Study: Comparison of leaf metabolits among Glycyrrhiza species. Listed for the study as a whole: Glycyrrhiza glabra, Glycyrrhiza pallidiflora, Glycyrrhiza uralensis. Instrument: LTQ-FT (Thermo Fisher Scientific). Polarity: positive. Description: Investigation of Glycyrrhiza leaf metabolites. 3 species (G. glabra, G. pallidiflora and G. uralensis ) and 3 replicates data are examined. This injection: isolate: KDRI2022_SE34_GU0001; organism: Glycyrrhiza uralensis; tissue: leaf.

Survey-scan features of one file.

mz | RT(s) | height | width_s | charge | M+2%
339.123 | 2683 | 1.5e5 | 9 | 1 | -
376.038 | 2689 | 1.3e5 | 9 | 1 | 94
791.421 | 2689 | 1.2e5 | 14 | 1 | 9
235.181 | 2689 | 1.1e5 | 21 | - | -
779.418 | 2691 | 1.3e5 | 13 | 1 | -
399.217 | 2691 | 1.1e5 | 9 | 1 | -
532.349 | 2696 | 4.6e5 | 13 | 1 | 4
497.312 | 2696 | 1.1e5 | 12 | 1 | -
537.304 | 2698 | 3.3e5 | 14 | 1 | 5
376.038 | 2700 | 1.1e5 | 30 | - | -
367.227 | 2704 | 3.4e5 | 12 | 1 | 3
385.129 | 2708 | 2.4e5 | 12 | - | -
479.280 | 2708 | 1.8e5 | 11 | 1 | 4
378.036 | 2709 | 1.0e5 | 21 | - | -
383.222 | 2711 | 2.3e5 | 11 | - | -
369.134 | 2717 | 2.2e5 | 10 | 1 | -
425.184 | 2723 | 1.7e5 | 10 | 1 | -
425.196 | 2725 | 9.8e5 | 10 | 1 | 3
451.285 | 2726 | 2.3e5 | 12 | 1 | 5
378.037 | 2726 | 1.1e5 | 7 | 1 | -
378.036 | 2733 | 9.9e4 | 9 | - | -
861.500 | 2736 | 2.4e5 | 12 | 1 | 12
893.489 | 2736 | 1.2e5 | 19 | - | -
367.218 | 2736 | 9.7e4 | 11 | 1 | -
367.227 | 2737 | 4.5e5 | 11 | 1 | -
877.495 | 2737 | 2.8e5 | 16 | 1 | 17
399.144 | 2740 | 3.8e5 | 10 | 1 | -
235.181 | 2747 | 1.1e5 | 28 | 1 | -
451.285 | 2751 | 1.6e5 | 11 | 1 | -
451.285 | 2773 | 1.3e5 | 12 | 1 | -
770.470 | 2781 | 1.5e5 | 9 | 1 | 7
775.425 | 2782 | 2.0e5 | 10 | 1 | 7
409.201 | 2786 | 1.2e5 | 5 | 1 | -
754.475 | 2787 | 1.1e5 | 13 | 1 | 15
759.430 | 2789 | 3.7e5 | 11 | 1 | 12
409.201 | 2789 | 2.2e5 | 8 | 1 | -
759.417 | 2789 | 9.7e4 | 11 | 1 | 11
439.175 | 2802 | 2.2e5 | 12 | 1 | -
877.494 | 2809 | 1.1e5 | 16 | 1 | 11
861.499 | 2817 | 2.7e5 | 21 | 1 | 12
856.543 | 2818 | 1.6e5 | 19 | 1 | 9
423.181 | 2820 | 1.5e5 | 12 | 1 | -
757.414 | 2820 | 1.1e5 | 12 | 1 | 11
1124.683 | 2832 | 1.7e5 | 331 | - | -
845.504 | 2834 | 1.9e5 | 21 | 1 | 16
453.191 | 2837 | 1.0e5 | 9 | 1 | -
747.430 | 2863 | 1.0e5 | 23 | 1 | 9
621.271 | 2868 | 2.5e5 | 32 | 1 | 6
643.253 | 2868 | 1.0e5 | 33 | 1 | 7
643.241 | 2893 | 1.9e5 | 13 | 1 | 13
845.504 | 2914 | 1.5e5 | 11 | 1 | -
840.548 | 2914 | 1.2e5 | 11 | 1 | 14
1123.680 | 2933 | 2.5e5 | 378 | - | -
829.509 | 2934 | 2.1e5 | 13 | 1 | 11
742.475 | 2936 | 1.4e5 | 25 | 1 | 7
747.430 | 2936 | 1.2e5 | 25 | 1 | 9
607.292 | 2996 | 4.2e5 | 9 | 1 | -
629.274 | 2997 | 1.7e5 | 9 | - | -
607.268 | 2997 | 9.7e4 | 9 | 1 | -
308.001 | 3003 | 1.9e5 | 11 | - | -
308.001 | 3007 | 1.5e5 | 7 | - | -
309.998 | 3008 | 1.7e5 | 16 | - | -
609.281 | 3036 | 1.5e6 | 108 | - | -
810.417 | 3036 | 4.6e5 | 112 | 2 | -
304.642 | 3036 | 9.7e4 | 7 | 2 | -
610.285 | 3041 | 3.5e5 | 176 | - | -
609.257 | 3041 | 1.8e5 | 176 | 1 | -
609.272 | 3055 | 1.5e5 | 172 | - | -
810.401 | 3055 | 1.3e5 | 175 | 1 | -
810.902 | 3094 | 1.1e5 | 176 | - | -
810.373 | 3153 | 1.1e5 | 176 | - | -
810.417 | 3230 | 1.0e5 | 11 | 2 | -
609.281 | 3290 | 1.8e5 | 19 | 1 | 7
810.417 | 3290 | 1.3e5 | 10 | 2 | -
